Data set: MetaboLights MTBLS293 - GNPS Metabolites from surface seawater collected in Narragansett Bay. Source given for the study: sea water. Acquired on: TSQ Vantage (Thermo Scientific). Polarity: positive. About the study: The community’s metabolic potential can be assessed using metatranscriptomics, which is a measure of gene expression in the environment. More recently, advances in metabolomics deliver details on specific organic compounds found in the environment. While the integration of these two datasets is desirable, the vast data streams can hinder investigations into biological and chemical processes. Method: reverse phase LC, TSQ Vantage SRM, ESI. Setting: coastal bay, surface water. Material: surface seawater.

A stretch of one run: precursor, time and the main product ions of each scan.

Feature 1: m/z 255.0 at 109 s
strong (>30%): 87.9 130.2 219.2 237.0
medium (5-30%): 121.2 174.9 185.1 211.2 213.0 240.2

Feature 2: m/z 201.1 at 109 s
strong (>30%): 128.9 183.1
medium (5-30%): 94.9 111.0 114.0 147.0 159.0 159.9 165.1 173.2

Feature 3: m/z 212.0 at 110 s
strong (>30%): 170.1 170.9 194.0 195.0 212.0
medium (5-30%): 94.0 165.1 166.2 175.7 184.1

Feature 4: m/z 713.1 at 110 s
strong (>30%): 347.0 574.9
medium (5-30%): 280.2 497.8

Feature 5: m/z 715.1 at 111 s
strong (>30%): 596.7 668.5 678.8
medium (5-30%): 589.4 669.1 681.3
weak (<5%): 444.5

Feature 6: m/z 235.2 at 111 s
strong (>30%): 179.0
medium (5-30%): 101.1 217.1 235.1
weak (<5%): 122.9 145.3 163.1 189.1 193.0 217.8

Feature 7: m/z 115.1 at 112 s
strong (>30%): 72.0 73.9 87.0 88.0 97.0
medium (5-30%): 69.0 79.9 96.5 98.1 115.2

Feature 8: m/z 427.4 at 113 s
strong (>30%): 268.9
medium (5-30%): 129.0 251.2 287.1
weak (<5%): 130.8 140.8 146.8 391.9

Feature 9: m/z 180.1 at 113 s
strong (>30%): 180.0
medium (5-30%): 121.0 161.9
weak (<5%): 88.1 90.0 98.0 135.1 138.1 152.1 163.4

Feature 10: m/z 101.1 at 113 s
strong (>30%): 59.9 82.9 83.9
medium (5-30%): 58.9 71.9
weak (<5%): 73.0 101.2

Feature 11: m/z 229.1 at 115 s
strong (>30%): 211.1
medium (5-30%): 129.0 146.9 193.1 229.2
weak (<5%): 83.0 104.9 111.0 141.1 151.1

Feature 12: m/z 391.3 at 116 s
strong (>30%): 149.0 149.9 150.8 167.9 261.4 280.0 280.9 375.1
medium (5-30%): 346.8 357.4

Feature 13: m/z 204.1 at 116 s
strong (>30%): 84.8 145.0
medium (5-30%): 59.9 144.1 159.6 162.8 186.1 187.0 204.2
weak (<5%): 132.7

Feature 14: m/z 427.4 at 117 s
strong (>30%): 268.9 270.0
medium (5-30%): 129.1 141.1 193.2 287.1 288.1 383.1 392.2
weak (<5%): 409.5

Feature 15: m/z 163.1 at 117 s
strong (>30%): 91.0 107.0 120.9
medium (5-30%): 73.0 88.9 117.0 121.8 144.9 163.1
weak (<5%): 119.9

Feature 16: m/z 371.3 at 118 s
strong (>30%): 129.0 146.9 240.7 259.0
medium (5-30%): 110.9
weak (<5%): 222.9

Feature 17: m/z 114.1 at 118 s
strong (>30%): 72.9 79.0 96.0 113.9
medium (5-30%): 67.9 69.1 71.0 72.0 83.9 97.1

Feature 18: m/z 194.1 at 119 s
strong (>30%): 57.9 134.9 166.0 176.0 194.2
medium (5-30%): 138.0 149.0 152.9 157.9 159.1

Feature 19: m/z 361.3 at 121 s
strong (>30%): 236.1 246.3 316.1
medium (5-30%): 119.2 214.2 258.1 281.1 289.1 319.9 329.1

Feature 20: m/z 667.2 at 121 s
strong (>30%): 548.7 648.9
medium (5-30%): 568.3 608.8 650.5
weak (<5%): 606.5

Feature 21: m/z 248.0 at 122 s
strong (>30%): 230.2 230.9 248.1
medium (5-30%): 133.0 173.0 184.9 189.1 202.9 219.5 229.3

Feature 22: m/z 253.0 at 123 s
strong (>30%): 197.0 235.0 235.8
medium (5-30%): 203.1 207.2 211.7 225.2
weak (<5%): 181.1 216.9 234.1

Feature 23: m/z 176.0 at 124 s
strong (>30%): 130.0 157.9 159.0
medium (5-30%): 87.8 118.2 131.1 133.1 134.8 148.2 157.1

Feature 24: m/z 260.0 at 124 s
strong (>30%): 218.9
medium (5-30%): 147.1 189.3 203.1 213.2 215.3 217.3 241.2 241.8 242.9

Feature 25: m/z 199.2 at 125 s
strong (>30%): 157.9 181.1 199.2
medium (5-30%): 72.0 84.0 96.9 98.1 107.9 111.0 121.9

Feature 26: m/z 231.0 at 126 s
strong (>30%): 194.9 213.1
medium (5-30%): 130.8 144.8 156.5 171.1 183.2 185.1 189.5 211.1

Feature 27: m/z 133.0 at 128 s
strong (>30%): 87.1 87.9 101.0 114.9 115.9
medium (5-30%): 74.0 77.0 88.9 90.0 96.9

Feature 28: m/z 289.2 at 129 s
strong (>30%): 271.2
medium (5-30%): 127.0 144.9 151.1 156.2 225.0 233.3 247.8 252.9 254.2

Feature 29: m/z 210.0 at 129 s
strong (>30%): 129.9 168.8 173.7 192.1 210.2
medium (5-30%): 154.0 168.1 182.1 193.0 194.0

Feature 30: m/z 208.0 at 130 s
strong (>30%): 166.0 166.9 191.0
medium (5-30%): 148.2 149.1 165.0 170.1 179.9 189.7 190.3

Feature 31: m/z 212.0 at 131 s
strong (>30%): 170.8 194.1 212.0
medium (5-30%): 94.0 130.0 155.1 169.0 170.1 175.4 195.1

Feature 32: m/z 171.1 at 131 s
strong (>30%): 88.9 89.9 125.8 154.9
medium (5-30%): 71.9 116.0 130.8 145.1 154.0
weak (<5%): 73.0

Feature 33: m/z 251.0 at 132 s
strong (>30%): 117.1 209.9 233.1
medium (5-30%): 106.1 170.5 174.9 177.0 200.3 214.9 232.0

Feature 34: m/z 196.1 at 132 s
strong (>30%): 154.9 177.9
medium (5-30%): 84.1 95.0 119.1 137.1 161.1 167.9 179.1 196.3

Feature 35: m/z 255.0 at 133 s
strong (>30%): 87.9 219.0 237.1
medium (5-30%): 123.2 130.1 149.1 171.3 195.2 199.2 236.2

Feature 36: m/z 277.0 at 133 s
strong (>30%): 235.2 259.1
medium (5-30%): 203.1 230.1 236.0 241.0 248.2 249.0 260.3 277.1

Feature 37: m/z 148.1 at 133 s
strong (>30%): 101.9 103.8 130.0 148.1
medium (5-30%): 74.0 87.9 105.0 113.0 120.0 130.9

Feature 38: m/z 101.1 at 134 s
strong (>30%): 58.9 59.8 82.9
medium (5-30%): 54.9 73.0 74.0 83.8
weak (<5%): 56.0 72.0 89.6

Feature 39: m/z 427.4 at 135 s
strong (>30%): 129.0 269.0 287.0
medium (5-30%): 141.1 251.1 301.1
weak (<5%): 167.1 337.0 389.4 409.2

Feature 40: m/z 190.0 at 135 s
strong (>30%): 147.8 148.9 157.9 172.1 173.1
medium (5-30%): 130.0 145.0 154.0 161.1 169.2

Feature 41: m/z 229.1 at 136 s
strong (>30%): 146.9 211.0
medium (5-30%): 129.0 183.1 193.0 229.2
weak (<5%): 83.0 141.0 151.1 185.0

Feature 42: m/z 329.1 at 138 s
strong (>30%): 270.1 283.1 296.1 314.1 329.1
medium (5-30%): 233.0 252.1 261.0 275.0 311.1

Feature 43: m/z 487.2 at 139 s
strong (>30%): 324.9 371.9 392.6 445.3 469.3
medium (5-30%): 334.2 407.0 419.1 430.0 445.9

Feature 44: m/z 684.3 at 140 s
strong (>30%): 272.9 354.1 358.1 452.1 509.5 514.0 566.3 569.4 668.4 670.4

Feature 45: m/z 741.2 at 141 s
strong (>30%): 585.2
medium (5-30%): 423.0 467.1 543.1 554.3 615.4 650.8 682.0 705.0 723.4

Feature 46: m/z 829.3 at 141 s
strong (>30%): 810.8
medium (5-30%): 289.2 325.1 504.9 648.6 695.3 736.6 740.2 747.4 765.5

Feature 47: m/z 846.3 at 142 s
strong (>30%): 370.4 486.9 618.4 649.0 657.1 674.2 810.4 828.6
medium (5-30%): 258.9 486.1

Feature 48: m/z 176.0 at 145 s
strong (>30%): 130.0 134.9 158.0
medium (5-30%): 98.0 118.1 131.0 133.2 145.5 156.9 159.0

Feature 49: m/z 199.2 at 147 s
strong (>30%): 157.9 181.0 199.2
medium (5-30%): 82.9 83.8 97.0 97.9 111.1 122.1 163.1

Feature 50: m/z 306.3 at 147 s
strong (>30%): 288.9
medium (5-30%): 145.0 269.1 269.7 288.0
weak (<5%): 173.1 246.0 253.0 264.9 289.5

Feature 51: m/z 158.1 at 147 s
strong (>30%): 106.8 116.9 158.1
medium (5-30%): 101.9
weak (<5%): 115.9 139.9 140.9

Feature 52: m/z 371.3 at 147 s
strong (>30%): 129.0 146.9 240.8 259.0
medium (5-30%): 111.2 352.9 354.1 361.4 362.2 362.9

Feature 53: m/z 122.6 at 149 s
strong (>30%): 80.9 87.9 95.0 101.4 103.9 104.9
medium (5-30%): 89.0 93.0 96.1 102.0

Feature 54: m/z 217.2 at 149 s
strong (>30%): 71.9 127.0 155.1 171.0 173.1 175.9 199.1 216.9
medium (5-30%): 72.9 189.1

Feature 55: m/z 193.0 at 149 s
strong (>30%): 151.9 174.1
medium (5-30%): 118.9 156.0 164.9 175.0
weak (<5%): 117.0 136.0 147.0 157.2

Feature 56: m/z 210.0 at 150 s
strong (>30%): 168.8 193.0
medium (5-30%): 149.0 153.2 173.9 191.0 192.0 194.1 195.1 210.1

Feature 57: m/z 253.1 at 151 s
strong (>30%): 182.0
medium (5-30%): 197.0 207.0 217.1 235.1
weak (<5%): 119.9 136.1 193.1 211.8 235.9

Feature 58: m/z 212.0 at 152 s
strong (>30%): 119.1 170.9 173.9 194.0 195.1 212.2
medium (5-30%): 93.8 170.1 193.0 211.7

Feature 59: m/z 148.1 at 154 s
strong (>30%): 130.0 147.9
medium (5-30%): 88.0 102.0 104.0 104.8 116.0 120.1 121.1 131.1

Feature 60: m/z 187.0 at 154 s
strong (>30%): 87.9 140.9 143.0 145.8 169.1
medium (5-30%): 109.0 114.8 127.0 136.9 187.0

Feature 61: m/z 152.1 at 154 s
strong (>30%): 107.9 110.9 134.0 135.0 152.0
medium (5-30%): 109.0 109.9 112.1 124.0 125.1

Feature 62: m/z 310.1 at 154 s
strong (>30%): 292.0 293.1
medium (5-30%): 219.2 269.0 271.9
weak (<5%): 221.0 250.2 253.1 254.9 268.2

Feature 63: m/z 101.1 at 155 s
strong (>30%): 58.8 59.9 82.9
medium (5-30%): 56.0 57.1 58.0 72.9 74.0 79.9 84.0

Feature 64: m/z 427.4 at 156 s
strong (>30%): 128.9 268.9
medium (5-30%): 286.6 287.2 345.8 390.7
weak (<5%): 141.1 269.5 408.9 417.8

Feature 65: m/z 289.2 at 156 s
strong (>30%): 226.3 270.9
medium (5-30%): 189.3 215.9 229.2 243.0 244.1 248.0 248.8 253.0

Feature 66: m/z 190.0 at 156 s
strong (>30%): 149.0 173.0
medium (5-30%): 128.1 147.1 147.9 158.1 162.0 171.1 172.1 190.1

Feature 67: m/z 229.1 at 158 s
strong (>30%): 146.9 211.0
medium (5-30%): 128.9 187.0 193.1
weak (<5%): 83.1 151.1 188.0 212.3 229.2

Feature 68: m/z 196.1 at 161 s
strong (>30%): 154.8 160.9 178.0
medium (5-30%): 80.9 95.6 149.9 151.0 167.9 178.9 196.2

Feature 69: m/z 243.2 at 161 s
strong (>30%): 198.2 225.1
medium (5-30%): 137.2 173.1 197.0 202.0 211.2 220.0 225.7 243.1

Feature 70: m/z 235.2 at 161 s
strong (>30%): 179.0 193.9
medium (5-30%): 189.1 193.0 207.1 211.8 217.0 235.0
weak (<5%): 123.1 163.2

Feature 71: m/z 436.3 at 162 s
strong (>30%): 392.0
medium (5-30%): 260.8 288.0 375.2 376.1 391.0 401.0 419.0 420.1
weak (<5%): 399.7

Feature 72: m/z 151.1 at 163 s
strong (>30%): 88.9 133.0
medium (5-30%): 106.9
weak (<5%): 62.9 109.9

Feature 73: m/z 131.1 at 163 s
strong (>30%): 84.9 87.0 89.9 113.0 113.9
medium (5-30%): 86.0 88.0 101.1 109.9 130.9

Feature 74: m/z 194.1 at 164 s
strong (>30%): 135.1 151.0 152.9 176.9
medium (5-30%): 150.0 151.9 166.0 170.9 176.1 194.2

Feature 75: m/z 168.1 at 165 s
strong (>30%): 152.0
medium (5-30%): 111.0 132.8 150.9
weak (<5%): 109.0 123.1 126.0 127.0 127.9 159.9

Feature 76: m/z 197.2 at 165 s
strong (>30%): 135.0 179.0
medium (5-30%): 141.0 151.0 152.0 155.0 155.9 160.9
weak (<5%): 107.0 169.1

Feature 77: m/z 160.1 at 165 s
strong (>30%): 119.0 142.0 160.0
medium (5-30%): 93.0 100.1 101.0 114.2 116.0 142.9 147.4

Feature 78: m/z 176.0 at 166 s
strong (>30%): 130.0 157.9
medium (5-30%): 89.0 118.0 135.0 148.0 155.1 157.1 158.9 176.0

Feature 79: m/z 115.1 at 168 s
strong (>30%): 96.9
medium (5-30%): 69.0 72.0 73.1 74.0 80.0 86.9 88.0 98.0 114.8

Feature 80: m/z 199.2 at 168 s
strong (>30%): 157.9 181.1 199.1
medium (5-30%): 83.9 95.9 96.9 97.9 111.0 122.1 162.9

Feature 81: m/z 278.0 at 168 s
strong (>30%): 201.1 235.2 236.0 241.7
medium (5-30%): 197.9 222.2 225.0 231.9 236.8 259.9

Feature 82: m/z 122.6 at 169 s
strong (>30%): 80.8 95.0 101.7 103.9 104.9 110.5 113.2
medium (5-30%): 63.1 78.9 87.9

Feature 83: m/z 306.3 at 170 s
strong (>30%): 289.0
medium (5-30%): 144.8 217.0 247.2 265.0 269.8 287.9
weak (<5%): 216.3 252.7 269.1

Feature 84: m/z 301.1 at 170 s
strong (>30%): 213.0 242.1 286.0
medium (5-30%): 173.1 194.2 253.2 255.2 259.9 283.2 301.2

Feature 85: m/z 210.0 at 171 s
strong (>30%): 168.8 192.1 193.0
medium (5-30%): 127.1 150.9 164.0 173.6 183.0 194.1 210.1

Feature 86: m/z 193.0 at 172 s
strong (>30%): 151.8
medium (5-30%): 118.9 165.0 174.1 175.1 175.9
weak (<5%): 133.0 150.8

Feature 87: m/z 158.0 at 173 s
strong (>30%): 106.9 116.9 158.0
medium (5-30%): 101.9 140.0

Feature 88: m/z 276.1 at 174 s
strong (>30%): 215.2 234.8 254.3
medium (5-30%): 177.2 189.0 198.1 202.1 258.4 259.0 269.5

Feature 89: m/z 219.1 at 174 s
strong (>30%): 131.9 173.0 201.0
medium (5-30%): 85.9 176.9 177.8
weak (<5%): 135.0 159.1 203.2 219.2

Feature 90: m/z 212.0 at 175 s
strong (>30%): 170.0 170.9 194.0 195.0 212.1
medium (5-30%): 167.0 169.1 173.9 184.1 193.1

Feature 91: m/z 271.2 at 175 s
strong (>30%): 198.2 225.7 253.1 254.0
medium (5-30%): 182.1 207.0 223.0 230.0 234.8
weak (<5%): 159.0

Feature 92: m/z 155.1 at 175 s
strong (>30%): 109.0 113.9 126.9 136.9 155.0
medium (5-30%): 73.0 94.9 111.0 112.9 138.0

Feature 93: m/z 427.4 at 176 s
strong (>30%): 269.0 287.1
medium (5-30%): 129.0 141.0 409.1
weak (<5%): 251.2 311.2 337.0 338.0 362.4

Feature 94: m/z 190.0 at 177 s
strong (>30%): 144.0 146.0 148.8 162.1 169.4 172.0 173.1
medium (5-30%): 148.0 178.4 189.9

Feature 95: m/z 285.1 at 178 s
strong (>30%): 197.2 226.1 270.1
medium (5-30%): 239.0 240.9 267.1 285.2
weak (<5%): 210.1 243.8 249.2

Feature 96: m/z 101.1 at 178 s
strong (>30%): 58.8 59.9 83.0
medium (5-30%): 72.8 74.0 84.0 92.0
weak (<5%): 54.9 55.8 85.8

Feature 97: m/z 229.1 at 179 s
strong (>30%): 128.9 147.0 211.0
medium (5-30%): 141.0 187.9 193.0 229.3
weak (<5%): 83.0 186.9 212.0

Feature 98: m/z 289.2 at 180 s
strong (>30%): 144.7 216.7 243.1 247.7 271.0
medium (5-30%): 120.7 175.0 194.8 229.0 272.8

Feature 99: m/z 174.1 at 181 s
strong (>30%): 132.0 132.8 153.3 156.0 157.0 174.0
medium (5-30%): 74.1 114.9 128.0 130.2

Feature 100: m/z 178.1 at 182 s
strong (>30%): 87.9
medium (5-30%): 116.1 132.0 136.0 136.9 148.9 150.1 158.0 159.9 168.6

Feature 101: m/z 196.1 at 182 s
strong (>30%): 154.9 160.9
medium (5-30%): 137.1 149.0 149.9 151.1 167.8 178.1 179.0 196.1

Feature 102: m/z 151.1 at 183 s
strong (>30%): 88.9 132.9
medium (5-30%): 106.9 134.0
weak (<5%): 62.9 109.9

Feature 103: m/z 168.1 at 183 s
strong (>30%): 151.0
medium (5-30%): 112.0 125.9 126.9 149.8 167.9
weak (<5%): 111.0 140.2

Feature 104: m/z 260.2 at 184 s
strong (>30%): 223.8 242.1 243.1
medium (5-30%): 218.9
weak (<5%): 170.9

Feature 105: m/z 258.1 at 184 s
strong (>30%): 217.0 221.8
medium (5-30%): 123.1 211.9 216.0 239.1 240.0 241.2
weak (<5%): 145.1 180.7

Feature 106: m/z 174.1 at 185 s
strong (>30%): 130.0 133.8 144.9 153.8 154.5 157.0
medium (5-30%): 87.0 88.0 122.0 166.0

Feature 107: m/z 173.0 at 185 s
strong (>30%): 131.9
medium (5-30%): 154.9 173.1
weak (<5%): 122.9 126.9 144.9 150.0 156.2

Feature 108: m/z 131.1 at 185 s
strong (>30%): 84.9 89.9 113.0 113.9
medium (5-30%): 85.9 86.9 88.0 101.1 109.9 131.0

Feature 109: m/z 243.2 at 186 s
strong (>30%): 197.1 198.1 225.1
medium (5-30%): 175.4 193.3 202.0 215.0 243.1
weak (<5%): 200.9 207.3

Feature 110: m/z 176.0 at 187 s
strong (>30%): 130.0 157.9 159.0
medium (5-30%): 130.9 133.7 134.8 148.1 157.2 163.8 166.9

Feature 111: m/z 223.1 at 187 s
strong (>30%): 177.0
medium (5-30%): 203.1 205.1 207.1
weak (<5%): 149.1 178.1 181.0 181.9 187.0 223.0

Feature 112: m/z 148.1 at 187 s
strong (>30%): 105.2 129.9 131.2 148.0
medium (5-30%): 88.1 102.0 103.8 115.9 126.0 135.8

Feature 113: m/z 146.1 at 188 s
strong (>30%): 104.0 118.0 128.0 129.0
medium (5-30%): 100.1 103.0 115.9 134.4 137.5 146.1

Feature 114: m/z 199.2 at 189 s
strong (>30%): 157.9 199.1
medium (5-30%): 69.0 83.0 98.0 111.0 157.1 162.9 181.1 182.0

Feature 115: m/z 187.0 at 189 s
strong (>30%): 114.9 125.0 143.1 146.0 168.9
medium (5-30%): 88.0 130.1 141.0 155.1 187.1

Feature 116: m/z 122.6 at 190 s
strong (>30%): 80.9 82.1 88.1 94.9 101.6 103.9 105.0
medium (5-30%): 69.0 75.0 76.1

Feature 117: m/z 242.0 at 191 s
strong (>30%): 195.9 224.2
medium (5-30%): 159.2 183.9 199.0 201.0 206.2 210.0 216.8 225.2

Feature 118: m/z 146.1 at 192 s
strong (>30%): 105.9 114.9 129.0 130.0
medium (5-30%): 87.9 105.0 111.0 118.9 125.9 135.8
